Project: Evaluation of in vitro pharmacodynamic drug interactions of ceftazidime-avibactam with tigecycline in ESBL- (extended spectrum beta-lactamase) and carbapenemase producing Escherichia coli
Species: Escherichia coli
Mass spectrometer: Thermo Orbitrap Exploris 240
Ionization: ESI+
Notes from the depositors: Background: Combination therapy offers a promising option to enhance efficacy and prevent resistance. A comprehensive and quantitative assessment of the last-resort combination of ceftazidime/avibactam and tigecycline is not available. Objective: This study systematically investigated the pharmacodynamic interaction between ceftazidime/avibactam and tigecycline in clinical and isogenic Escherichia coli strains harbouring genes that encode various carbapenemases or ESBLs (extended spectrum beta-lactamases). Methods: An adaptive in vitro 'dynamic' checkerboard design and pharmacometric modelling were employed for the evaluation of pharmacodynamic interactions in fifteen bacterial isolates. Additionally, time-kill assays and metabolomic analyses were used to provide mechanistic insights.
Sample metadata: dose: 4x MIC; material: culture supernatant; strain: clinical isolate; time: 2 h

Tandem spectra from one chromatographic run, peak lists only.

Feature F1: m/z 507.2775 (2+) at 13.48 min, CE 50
HIGH: 507.277 / 413.715 / 228.411 / 143.118 | MID: 826.417 / 422.225 / 197.103 / 171.076 / 143.082 / 115.087 / 112.087 | LOW: 843.440 / 713.367 / 496.223 / 211.156 / 209.385 / 130.356

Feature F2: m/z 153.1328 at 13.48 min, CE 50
HIGH: 89.097 | MID: 136.107 | LOW: 79.341 / 53.036

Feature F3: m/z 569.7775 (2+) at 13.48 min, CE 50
HIGH: 228.423 | MID: 171.076 / 129.103 | LOW: 171.707

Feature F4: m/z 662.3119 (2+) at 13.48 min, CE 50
HIGH: 228.417 | MID: 187.108 / 171.076 / 143.082 | LOW: 908.064 / 555.262 / 467.376 / 343.684 / 276.577

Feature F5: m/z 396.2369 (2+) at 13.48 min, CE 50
HIGH: 228.409 / 84.081 | MID: 359.475 / 228.440 / 120.081

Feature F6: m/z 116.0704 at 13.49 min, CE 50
HIGH: 70.065 | MID: 116.071

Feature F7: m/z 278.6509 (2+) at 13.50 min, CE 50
HIGH: 228.416 / 153.066 / 70.065 | MID: 354.189 / 315.754 / 303.179 / 283.155 / 278.653 / 218.023 / 195.076 / 175.119 / 158.093 / 128.829 / 125.071 / 120.081 / 116.071 / 113.903 / 95.199 / 92.748 / 60.056

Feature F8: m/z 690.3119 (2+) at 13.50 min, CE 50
HIGH: 228.417 | MID: 668.195 / 549.229 / 454.225 / 276.049 / 228.464 / 228.362 / 216.486 / 199.548 / 187.108 / 162.329 / 158.814 / 151.074

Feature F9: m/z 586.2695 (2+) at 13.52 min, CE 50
HIGH: 228.406 / 187.108 | MID: 1124.353 / 1055.814 / 884.464 / 344.745 / 228.450 / 228.344 / 127.087

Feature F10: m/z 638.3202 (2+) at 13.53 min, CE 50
HIGH: 1090.541 / 228.450 / 228.402 / 228.384 / 143.082

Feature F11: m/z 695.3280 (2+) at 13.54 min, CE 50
HIGH: 695.335 / 228.435 / 228.403 | MID: 688.560 / 583.816 / 582.302 / 171.078

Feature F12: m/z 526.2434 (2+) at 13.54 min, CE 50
HIGH: 228.417 | MID: 766.348 / 484.504 / 286.140 / 255.050 / 172.232 / 110.071
